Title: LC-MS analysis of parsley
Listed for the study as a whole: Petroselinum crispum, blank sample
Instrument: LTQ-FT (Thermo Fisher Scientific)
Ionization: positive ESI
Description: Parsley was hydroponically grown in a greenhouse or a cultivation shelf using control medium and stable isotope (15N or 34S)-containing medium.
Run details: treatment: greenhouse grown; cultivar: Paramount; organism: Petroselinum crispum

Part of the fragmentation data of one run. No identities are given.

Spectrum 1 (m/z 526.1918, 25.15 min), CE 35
(182.0490 | 100)
(164.9686 | 13)
(183.0796 | 5)

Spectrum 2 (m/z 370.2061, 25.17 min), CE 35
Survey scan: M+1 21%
(132.0388 | 100)
(352.1641 | 5)

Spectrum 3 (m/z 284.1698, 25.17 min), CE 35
(266.0997 | 100)
(265.2475 | 75)
(270.1238 | 63)
(249.0040 | 54)
(238.0819 | 50)
(248.1502 | 49)
(134.9090 | 34)
(94.9981 | 33)
(246.9295 | 31)
(239.1343 | 29)
(223.0675 | 28)
(152.1237 | 26)
(109.0389 | 23)
(181.9674 | 20)
(120.9702 | 16)
(165.0331 | 15)
(105.0672 | 14)
(152.8075 | 12)

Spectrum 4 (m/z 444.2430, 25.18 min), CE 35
(151.0916 | 100)
(312.9926 | 30)
(312.3180 | 9)
(400.2853 | 7)

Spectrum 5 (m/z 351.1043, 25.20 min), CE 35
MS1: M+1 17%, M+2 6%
(333.1602 | 100)
(219.1963 | 21)
(253.1826 | 17)
(323.1780 | 13)
(189.1265 | 11)
(292.0901 | 10)
(315.1719 | 10)
(176.1242 | 9)
(307.1677 | 7)
(304.9971 | 7)
(293.2800 | 5)
(170.0677 | 5)
(187.9703 | 5)
(295.2535 | 5)
(186.8275 | 4)

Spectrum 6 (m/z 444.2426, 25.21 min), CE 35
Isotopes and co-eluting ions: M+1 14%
(151.0049 | 100)
(312.9153 | 39)
(400.1724 | 8)
(312.2397 | 5)

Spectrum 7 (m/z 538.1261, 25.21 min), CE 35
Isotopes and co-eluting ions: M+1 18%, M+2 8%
(335.0050 | 100)
(410.0638 | 84)
(334.0513 | 66)
(409.0414 | 29)
(521.1694 | 18)
(307.0683 | 11)
(306.1013 | 9)
(318.1072 | 5)
(231.1222 | 5)

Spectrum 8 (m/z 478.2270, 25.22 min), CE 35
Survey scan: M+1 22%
(181.9614 | 100)
(296.8538 | 43)
(164.9977 | 18)
(460.0170 | 13)
(316.1487 | 8)
(432.1264 | 5)
(313.3625 | 4)

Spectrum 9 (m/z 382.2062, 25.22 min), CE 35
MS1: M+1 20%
(132.0343 | 100)
(235.0613 | 93)
(364.1974 | 42)
(166.9925 | 28)
(253.0756 | 25)
(292.9745 | 16)
(220.1285 | 15)
(233.0041 | 10)
(309.2052 | 9)
(347.2996 | 9)
(329.0587 | 8)
(249.0988 | 8)
(289.2837 | 7)
(279.8926 | 7)
(231.1785 | 6)
(117.1515 | 6)
(148.9243 | 5)
(337.3592 | 5)

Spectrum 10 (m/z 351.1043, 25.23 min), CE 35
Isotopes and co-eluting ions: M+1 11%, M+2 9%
(333.0974 | 100)
(253.0414 | 30)
(219.0568 | 19)
(307.1793 | 9)
(188.1542 | 9)
(292.2543 | 8)
(209.0969 | 8)
(109.0683 | 6)
(187.0829 | 5)
(158.0588 | 5)
(176.1265 | 5)
(235.0122 | 5)
(259.1018 | 5)
(139.1390 | 5)

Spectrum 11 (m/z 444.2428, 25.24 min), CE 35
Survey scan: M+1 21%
(150.9801 | 100)
(312.9737 | 47)
(312.1010 | 7)
(400.2777 | 4)

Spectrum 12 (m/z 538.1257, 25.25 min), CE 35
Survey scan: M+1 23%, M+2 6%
(335.0394 | 100)
(410.1362 | 87)
(334.0880 | 69)
(409.0791 | 39)
(521.1970 | 15)
(307.1267 | 11)
(306.0341 | 7)

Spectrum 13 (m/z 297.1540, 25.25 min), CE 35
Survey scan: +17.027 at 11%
(279.2012 | 100)
(134.9930 | 44)
(281.0404 | 33)
(253.1552 | 27)
(99.0538 | 16)
(280.1842 | 13)
(261.2877 | 13)
(251.1550 | 11)
(256.0392 | 9)
(211.2404 | 9)
(252.2407 | 7)
(194.0762 | 6)
(237.1164 | 6)
(178.8806 | 5)
(185.0443 | 5)
(255.1161 | 5)
(165.1218 | 4)
(268.9618 | 4)

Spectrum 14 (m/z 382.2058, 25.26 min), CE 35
(235.0791 | 100)
(132.0444 | 90)
(364.1653 | 40)
(253.1820 | 14)
(166.8870 | 14)
(337.3602 | 11)
(220.1060 | 9)
(306.8327 | 9)
(251.0711 | 9)
(202.0415 | 9)
(174.1807 | 8)
(347.0410 | 8)
(360.2561 | 7)
(134.0676 | 7)
(365.0936 | 6)
(372.6910 | 6)
(336.1968 | 4)
(295.1960 | 4)

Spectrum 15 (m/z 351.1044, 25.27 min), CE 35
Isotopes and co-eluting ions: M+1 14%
(333.1979 | 100)
(307.1102 | 55)
(176.1181 | 54)
(304.9778 | 35)
(219.2090 | 29)
(253.0876 | 28)
(204.1182 | 18)
(197.0754 | 14)
(220.1541 | 13)
(217.0249 | 13)
(273.2304 | 12)
(191.9030 | 11)
(293.0419 | 11)
(284.3015 | 11)
(264.9754 | 11)
(230.2903 | 10)
(250.1479 | 10)
(209.0626 | 9)

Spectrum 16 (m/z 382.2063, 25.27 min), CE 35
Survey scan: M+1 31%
(132.0774 | 100)
(234.9258 | 46)
(364.0627 | 16)
(220.1244 | 16)
(166.9725 | 8)
(252.8727 | 7)
(293.0011 | 7)
(346.1087 | 6)
(169.1828 | 4)

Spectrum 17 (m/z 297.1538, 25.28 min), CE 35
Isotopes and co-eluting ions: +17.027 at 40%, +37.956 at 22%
(279.1387 | 100)
(135.0252 | 57)
(253.1737 | 45)
(99.0232 | 28)
(281.0587 | 25)
(255.9172 | 12)
(251.0733 | 11)
(287.9705 | 10)
(280.2788 | 7)
(211.0814 | 7)
(255.3060 | 6)
(209.9883 | 6)
(141.0562 | 6)
(261.0865 | 6)
(165.0011 | 5)
(176.9264 | 5)
(237.2055 | 5)
(219.2383 | 4)

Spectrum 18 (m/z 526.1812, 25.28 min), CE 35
(351.2673 | 100)
(364.2607 | 80)
(507.9101 | 62)
(405.2460 | 55)
(350.1844 | 49)
(428.2716 | 48)
(345.9755 | 38)
(181.8928 | 35)
(492.2661 | 34)
(287.2448 | 29)
(293.1969 | 27)
(408.1736 | 27)
(389.9987 | 25)
(491.2077 | 23)
(442.1313 | 21)
(369.2855 | 20)
(275.9009 | 19)
(484.6804 | 19)

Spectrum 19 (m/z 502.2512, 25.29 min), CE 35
(239.0880 | 100)
(370.9282 | 76)
(208.7896 | 42)
(295.0380 | 18)
(370.0069 | 18)
(162.9568 | 16)
(484.3438 | 14)
(144.9067 | 6)
(470.7231 | 6)
(172.9303 | 4)
(340.2429 | 4)

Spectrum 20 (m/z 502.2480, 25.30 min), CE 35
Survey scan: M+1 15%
(239.0174 | 100)
(370.9766 | 55)
(208.8372 | 38)
(294.8787 | 29)
(370.3158 | 20)
(162.9131 | 17)
(258.8217 | 13)
(442.3191 | 10)
(173.0638 | 7)
(484.2751 | 5)
(144.9066 | 5)
(264.0849 | 5)

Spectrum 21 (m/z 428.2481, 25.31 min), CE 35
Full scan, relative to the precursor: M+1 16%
(296.9200 | 100)
(132.0421 | 96)
(134.8393 | 67)
(410.2552 | 57)
(419.7240 | 17)
(260.9955 | 12)
(312.1538 | 12)
(300.2584 | 11)
(279.1891 | 9)
(384.0553 | 7)
(266.0221 | 7)
(156.0409 | 7)
(268.8943 | 6)
(136.1313 | 5)
(203.2455 | 4)
(392.9642 | 4)
(315.2841 | 4)
(357.3339 | 4)

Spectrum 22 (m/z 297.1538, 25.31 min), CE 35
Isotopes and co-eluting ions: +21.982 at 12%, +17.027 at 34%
(279.1456 | 100)
(253.1589 | 56)
(135.0035 | 36)
(281.2148 | 22)
(251.2149 | 20)
(261.2082 | 17)
(98.9810 | 14)
(210.9720 | 12)
(178.2009 | 11)
(280.3048 | 10)
(255.1054 | 9)
(255.9445 | 8)
(219.1852 | 6)
(243.1331 | 6)
(287.9227 | 5)
(155.1445 | 5)

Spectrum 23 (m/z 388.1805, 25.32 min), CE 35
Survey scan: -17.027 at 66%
(238.8150 | 100)
(370.1890 | 86)
(226.1697 | 65)
(378.8139 | 33)
(370.9699 | 28)
(380.1454 | 23)
(132.0367 | 20)
(182.1190 | 16)
(342.1451 | 14)
(229.1100 | 13)
(329.1414 | 13)
(314.2932 | 11)
(323.9277 | 10)
(114.9912 | 10)
(257.1013 | 10)
(273.2909 | 9)
(208.9599 | 9)
(313.0681 | 9)

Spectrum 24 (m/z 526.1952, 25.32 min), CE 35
(508.1898 | 100)
(182.1331 | 51)
(379.9091 | 40)
(299.9125 | 38)
(319.1144 | 25)
(482.2247 | 22)
(349.9274 | 17)
(449.6813 | 17)
(509.5002 | 15)
(378.8981 | 13)
(394.1919 | 13)
(358.9738 | 12)
(341.0624 | 11)
(351.1434 | 10)
(364.3292 | 10)
(315.3818 | 10)
(361.3651 | 10)
(311.1995 | 9)

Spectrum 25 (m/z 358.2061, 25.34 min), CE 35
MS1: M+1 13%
(150.9587 | 100)
(195.9999 | 19)
(312.8931 | 18)
(178.0437 | 14)
(340.2010 | 11)
(148.0832 | 8)
(160.0608 | 8)

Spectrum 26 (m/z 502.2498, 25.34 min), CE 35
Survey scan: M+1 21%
(238.9760 | 100)
(370.9942 | 51)
(209.0446 | 23)
(370.3285 | 10)
(295.1373 | 9)
(484.0616 | 8)
(264.0523 | 4)

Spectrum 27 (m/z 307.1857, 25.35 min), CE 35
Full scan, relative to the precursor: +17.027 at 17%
(176.0054 | 100)
(164.0229 | 27)
(289.0691 | 22)
(129.9829 | 8)
(261.1890 | 5)
(242.7310 | 4)

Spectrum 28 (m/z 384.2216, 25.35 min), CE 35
(132.0421 | 100)
(366.1774 | 94)
(264.1100 | 46)
(263.1231 | 16)
(348.2735 | 13)
(252.7882 | 8)
(341.1285 | 6)
(222.2139 | 6)
(338.1702 | 6)
(204.0875 | 5)
(245.3076 | 5)
(237.0464 | 4)

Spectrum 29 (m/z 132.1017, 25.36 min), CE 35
(85.9077 | 100)

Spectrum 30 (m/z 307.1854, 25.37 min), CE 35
(176.0518 | 100)
(164.0329 | 24)
(289.1176 | 14)
(129.9208 | 10)

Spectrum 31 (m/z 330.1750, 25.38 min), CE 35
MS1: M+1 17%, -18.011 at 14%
(312.9040 | 100)
(168.0208 | 82)
(312.3033 | 64)
(150.0233 | 39)
(151.0548 | 39)
(132.0727 | 7)
(233.0269 | 4)

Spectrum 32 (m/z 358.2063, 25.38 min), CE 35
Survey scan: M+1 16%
(151.0390 | 100)
(196.0134 | 18)
(312.9480 | 15)
(178.0010 | 14)
(340.2257 | 14)
(160.0685 | 10)
(148.0756 | 9)

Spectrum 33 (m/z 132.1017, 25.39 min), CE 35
(85.9117 | 100)

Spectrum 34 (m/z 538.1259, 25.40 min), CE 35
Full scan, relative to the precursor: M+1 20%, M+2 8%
(334.0488 | 100)
(409.0693 | 73)
(520.1049 | 11)
(305.9888 | 11)
(231.0088 | 5)
(317.0469 | 4)

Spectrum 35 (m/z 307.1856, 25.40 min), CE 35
(176.0251 | 100)
(164.0268 | 25)
(289.0757 | 14)
(130.0113 | 9)
(261.0780 | 6)
(143.9851 | 4)

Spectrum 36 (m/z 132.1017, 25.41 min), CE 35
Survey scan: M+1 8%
(85.9363 | 100)

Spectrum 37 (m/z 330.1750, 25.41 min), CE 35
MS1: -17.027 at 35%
(312.9386 | 100)
(312.3096 | 80)
(168.0001 | 68)
(151.0086 | 28)
(149.9768 | 27)
(132.0862 | 13)
(198.2163 | 7)
(233.0443 | 5)

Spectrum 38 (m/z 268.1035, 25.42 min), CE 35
(135.9610 | 100)

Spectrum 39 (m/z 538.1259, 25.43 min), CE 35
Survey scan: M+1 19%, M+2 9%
(334.0750 | 100)
(409.0455 | 71)
(520.1852 | 12)
(306.1441 | 10)
(230.9975 | 6)
(317.1174 | 5)

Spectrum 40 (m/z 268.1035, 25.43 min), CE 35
(136.0043 | 100)

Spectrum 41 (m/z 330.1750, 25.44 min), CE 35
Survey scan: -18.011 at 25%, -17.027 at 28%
(312.9636 | 100)
(312.1758 | 38)
(168.0466 | 35)
(151.0255 | 20)
(150.0145 | 19)
(131.9946 | 8)
(198.0951 | 7)

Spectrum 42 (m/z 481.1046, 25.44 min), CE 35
(352.0835 | 100)
(463.2045 | 8)
(305.1442 | 7)

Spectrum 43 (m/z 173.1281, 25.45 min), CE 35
(154.9837 | 100)
(145.0964 | 53)
(131.0127 | 33)
(131.9563 | 30)
(152.0616 | 29)
(126.8558 | 23)
(149.9134 | 13)
(129.0831 | 10)
(156.1012 | 7)
(142.9329 | 7)
(58.8882 | 7)
(105.0850 | 6)
(124.8386 | 4)
(138.0009 | 4)
(121.0058 | 4)

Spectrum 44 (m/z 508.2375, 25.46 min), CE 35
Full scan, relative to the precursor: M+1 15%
(490.1504 | 100)
(196.9135 | 60)
(178.9611 | 53)
(147.0090 | 21)
(379.3244 | 9)
(377.0910 | 9)
(180.8373 | 8)
(346.3052 | 7)
(215.1695 | 6)
(433.0039 | 5)
(327.7899 | 5)
(378.7210 | 4)
(323.1548 | 4)
(304.0678 | 4)
(361.2729 | 4)

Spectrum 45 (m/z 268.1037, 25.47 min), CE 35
(135.9794 | 100)

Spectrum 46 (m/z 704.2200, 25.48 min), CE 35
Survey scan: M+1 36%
(364.8976 | 100)
(218.9553 | 56)
(520.8889 | 39)
(347.1259 | 37)
(287.0021 | 31)
(450.5231 | 21)
(538.8465 | 15)
(451.1290 | 12)
(414.9111 | 12)
(686.0874 | 10)
(668.2709 | 10)
(322.1949 | 9)
(284.9753 | 6)
(456.9317 | 6)
(329.1917 | 6)
(669.2268 | 6)
(304.9153 | 6)
(687.5334 | 4)

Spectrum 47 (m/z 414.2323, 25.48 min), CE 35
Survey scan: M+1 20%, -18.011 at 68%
(252.2089 | 100)
(132.0529 | 74)
(145.9776 | 15)
(396.2639 | 8)
(283.2524 | 4)

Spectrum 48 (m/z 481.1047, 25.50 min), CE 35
(352.0571 | 100)
(463.1668 | 7)
(305.2340 | 6)

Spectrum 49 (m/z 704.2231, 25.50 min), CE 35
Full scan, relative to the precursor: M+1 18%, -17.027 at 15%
(364.9734 | 100)
(219.0776 | 96)
(520.8146 | 68)
(287.0934 | 46)
(347.1264 | 41)
(668.7750 | 28)
(328.9572 | 25)
(667.8582 | 24)
(450.8224 | 21)
(268.9600 | 15)
(414.9131 | 14)
(251.1388 | 14)
(686.0311 | 13)
(335.0696 | 12)
(650.3104 | 12)
(432.8966 | 11)
(375.3258 | 10)
(457.0046 | 9)

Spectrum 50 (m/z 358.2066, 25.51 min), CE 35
(150.9999 | 100)
(313.0309 | 11)
(312.3690 | 5)
(340.2089 | 5)

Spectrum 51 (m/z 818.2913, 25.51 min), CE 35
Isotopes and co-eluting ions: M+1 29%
(364.9533 | 100)
(436.1407 | 74)
(799.9843 | 42)
(347.0939 | 37)
(287.2416 | 21)
(329.1997 | 11)
(251.2015 | 10)
(576.2383 | 9)
(332.1005 | 9)
(503.4385 | 8)
(520.4246 | 8)
(457.4847 | 7)
(269.0240 | 6)
(415.0713 | 6)
(651.2012 | 5)
(728.5308 | 5)
(740.2126 | 5)
(496.2603 | 5)

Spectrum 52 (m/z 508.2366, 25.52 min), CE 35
(196.9893 | 100)
(490.0400 | 82)
(179.0708 | 58)
(147.0095 | 23)
(379.2027 | 18)
(214.9240 | 7)
(323.0380 | 7)
(327.9482 | 6)
(340.3086 | 5)
(208.8162 | 5)

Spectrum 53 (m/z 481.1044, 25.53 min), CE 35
(352.0912 | 100)
(463.1211 | 8)
(305.1567 | 4)

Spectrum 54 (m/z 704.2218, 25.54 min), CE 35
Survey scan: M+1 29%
(364.8735 | 100)
(219.0395 | 41)
(520.9768 | 33)
(347.0656 | 30)
(286.9970 | 28)
(329.0186 | 22)
(668.7717 | 19)
(302.7759 | 13)
(450.9517 | 12)
(269.0985 | 9)
(686.0498 | 7)
(502.9948 | 7)
(374.9841 | 7)
(650.8184 | 6)
(200.9723 | 6)
(632.6680 | 6)
(456.8622 | 5)
(414.9600 | 5)

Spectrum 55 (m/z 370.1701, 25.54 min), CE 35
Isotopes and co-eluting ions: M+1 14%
(132.0604 | 100)
(208.1057 | 23)
(351.9343 | 9)
(353.0204 | 6)
(335.1902 | 6)
(326.1967 | 5)

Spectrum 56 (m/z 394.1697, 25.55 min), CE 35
(196.9322 | 100)
(376.1425 | 62)
(132.0619 | 61)
(247.0497 | 56)
(358.8618 | 46)
(357.8268 | 20)
(340.6689 | 17)
(377.2123 | 14)
(180.9776 | 13)
(229.1432 | 11)
(348.0626 | 10)
(265.0525 | 10)
(349.9319 | 9)
(137.0582 | 9)
(312.2541 | 8)
(248.1549 | 8)
(263.0068 | 7)
(219.1876 | 7)

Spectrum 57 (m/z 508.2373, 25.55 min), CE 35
(490.0695 | 100)
(196.9258 | 71)
(179.0717 | 58)
(379.1420 | 20)
(147.0244 | 11)
(346.1785 | 11)
(410.1536 | 5)
(340.8262 | 5)
(357.4129 | 4)

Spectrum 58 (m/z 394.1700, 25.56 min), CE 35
(197.0554 | 100)
(247.0937 | 67)
(376.0292 | 38)
(132.0377 | 37)
(358.4152 | 36)
(179.0863 | 30)
(340.3153 | 25)
(318.9504 | 20)
(301.2714 | 15)
(228.9117 | 14)
(265.0276 | 13)
(349.9672 | 12)
(137.0660 | 12)
(180.9526 | 11)
(146.9417 | 10)
(231.7768 | 8)
(305.1733 | 8)
(371.7007 | 8)

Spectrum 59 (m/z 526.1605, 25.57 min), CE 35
(397.0497 | 100)
(508.2672 | 85)
(379.2023 | 65)
(363.7670 | 36)
(451.2072 | 18)
(495.5583 | 17)
(361.1584 | 15)
(474.7904 | 14)
(346.0876 | 12)
(300.1763 | 12)
(465.1854 | 11)
(328.0224 | 11)
(351.2428 | 10)
(403.3500 | 8)
(305.1760 | 8)
(417.5115 | 7)
(433.4419 | 6)
(509.5255 | 6)

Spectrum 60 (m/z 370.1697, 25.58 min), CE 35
(131.9436 | 100)
(208.1198 | 45)
(352.2083 | 15)
(353.1068 | 9)
(261.1816 | 5)
(332.1984 | 5)
(189.9823 | 5)
(334.4160 | 5)
(328.3646 | 5)
(207.0304 | 5)
(206.0579 | 4)

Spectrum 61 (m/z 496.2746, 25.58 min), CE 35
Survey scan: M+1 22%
(478.0386 | 100)
(321.0076 | 60)
(267.0981 | 58)
(338.9523 | 46)
(356.1246 | 37)
(236.8266 | 29)
(302.7747 | 29)
(320.1833 | 19)
(167.0423 | 19)
(207.1179 | 16)
(346.9682 | 14)
(421.2481 | 12)
(144.9816 | 11)
(367.1921 | 11)
(316.2247 | 9)
(459.9203 | 8)
(249.1647 | 8)
(159.0497 | 7)

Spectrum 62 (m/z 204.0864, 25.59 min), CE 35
(186.0616 | 100)
(162.9093 | 71)
(167.9952 | 68)
(59.9111 | 51)
(145.0324 | 46)
(113.9939 | 40)
(125.9755 | 38)
(144.0580 | 24)
(187.1219 | 22)
(137.9342 | 21)
(156.0992 | 16)
(180.9532 | 16)
(84.9880 | 16)
(96.0054 | 14)
(158.0365 | 11)
(127.0183 | 6)
(149.9723 | 5)
(189.0430 | 5)

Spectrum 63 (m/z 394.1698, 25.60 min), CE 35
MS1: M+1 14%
(197.0034 | 100)
(246.9365 | 66)
(358.9332 | 62)
(358.2476 | 42)
(178.9775 | 23)
(376.2622 | 17)
(228.9855 | 15)
(132.0000 | 15)
(384.9494 | 10)
(319.0986 | 9)
(265.2810 | 9)
(312.6777 | 8)
(150.1382 | 8)
(341.0031 | 7)
(331.7042 | 6)
(330.2839 | 6)
(334.9554 | 6)
(277.2952 | 5)

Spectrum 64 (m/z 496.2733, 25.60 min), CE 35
(477.9610 | 100)
(320.8008 | 73)
(267.0926 | 68)
(356.0808 | 45)
(338.8146 | 43)
(302.9815 | 31)
(320.1878 | 22)
(331.0793 | 19)
(145.0172 | 17)
(236.9664 | 16)
(335.1081 | 14)
(367.3501 | 11)
(382.7585 | 9)
(207.0754 | 8)
(249.1401 | 8)
(319.1925 | 8)
(290.6900 | 7)
(167.2007 | 7)

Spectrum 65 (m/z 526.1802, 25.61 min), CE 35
(508.2809 | 100)
(364.0415 | 68)
(492.1429 | 67)
(379.0157 | 63)
(397.2291 | 62)
(361.0480 | 42)
(346.0987 | 34)
(300.1813 | 32)
(494.8500 | 30)
(351.0196 | 26)
(396.3566 | 24)
(350.3200 | 23)
(482.3511 | 21)
(261.1355 | 21)
(402.8122 | 20)
(480.1689 | 19)
(365.3293 | 18)
(352.9568 | 16)

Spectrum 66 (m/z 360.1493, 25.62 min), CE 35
(151.0103 | 100)
(198.1816 | 97)
(342.1041 | 83)
(325.1488 | 81)
(153.1205 | 77)
(343.0393 | 50)
(314.2297 | 48)
(315.0006 | 41)
(324.4003 | 36)
(197.0133 | 31)
(196.0435 | 25)
(152.0595 | 24)
(296.3216 | 21)
(280.1835 | 20)
(300.2209 | 19)
(328.0781 | 13)
(318.9998 | 10)
(298.1426 | 9)

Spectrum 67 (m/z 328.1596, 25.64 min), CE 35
(310.8234 | 100)
(309.9276 | 60)
(149.0227 | 52)
(292.9295 | 37)
(284.2940 | 21)
(251.8462 | 14)
(196.0200 | 12)
(120.8783 | 11)
(282.7950 | 11)
(292.0334 | 9)
(213.0970 | 8)
(264.1197 | 8)
(268.9558 | 7)
(248.2040 | 6)
(271.3401 | 5)
(156.1339 | 5)
(148.0412 | 5)
(166.0599 | 5)

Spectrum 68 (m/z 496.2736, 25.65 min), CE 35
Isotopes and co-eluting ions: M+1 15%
(478.0423 | 100)
(320.9576 | 83)
(267.0663 | 78)
(356.1474 | 49)
(162.9360 | 37)
(339.1447 | 37)
(302.9146 | 28)
(236.9033 | 27)
(367.1393 | 24)
(207.0885 | 23)
(320.1849 | 22)
(349.1766 | 16)
(335.3823 | 12)
(278.9202 | 10)
(167.0550 | 9)
(346.9462 | 9)
(158.9553 | 9)
(249.1931 | 8)

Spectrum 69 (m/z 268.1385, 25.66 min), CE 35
(135.9818 | 100)
(250.8737 | 17)
(249.9333 | 16)
(233.0957 | 9)
(170.0459 | 9)
(232.2650 | 6)
(222.1396 | 5)

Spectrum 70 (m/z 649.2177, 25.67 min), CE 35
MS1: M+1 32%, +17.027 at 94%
(325.2183 | 100)
(641.1287 | 91)
(365.1511 | 60)
(358.2556 | 57)
(474.7733 | 57)
(485.0771 | 56)
(458.8172 | 45)
(630.4637 | 45)
(631.2849 | 45)
(404.2483 | 44)
(536.4075 | 43)
(549.4024 | 43)
(306.9829 | 42)
(574.3118 | 40)
(495.5427 | 40)
(427.3907 | 35)
(306.0037 | 32)
(285.8285 | 30)

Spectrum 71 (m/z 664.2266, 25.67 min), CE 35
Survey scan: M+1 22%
(648.7670 | 100)
(458.7307 | 12)
(647.7153 | 9)
(630.1882 | 6)
(308.1391 | 5)
(631.0035 | 4)

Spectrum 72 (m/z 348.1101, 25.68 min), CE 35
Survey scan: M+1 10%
(226.9908 | 100)
(169.0347 | 19)
(151.0092 | 6)
(330.1149 | 5)
(186.0024 | 5)
(209.0728 | 5)

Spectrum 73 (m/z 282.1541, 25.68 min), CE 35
(228.9891 | 100)
(247.0884 | 21)
(264.1098 | 20)
(162.9496 | 11)
(265.0103 | 7)
(192.9677 | 5)
(236.0276 | 4)
(147.1092 | 4)

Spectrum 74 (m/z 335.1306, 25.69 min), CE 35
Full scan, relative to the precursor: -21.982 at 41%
(172.9988 | 100)
(317.0752 | 6)
(204.0619 | 5)
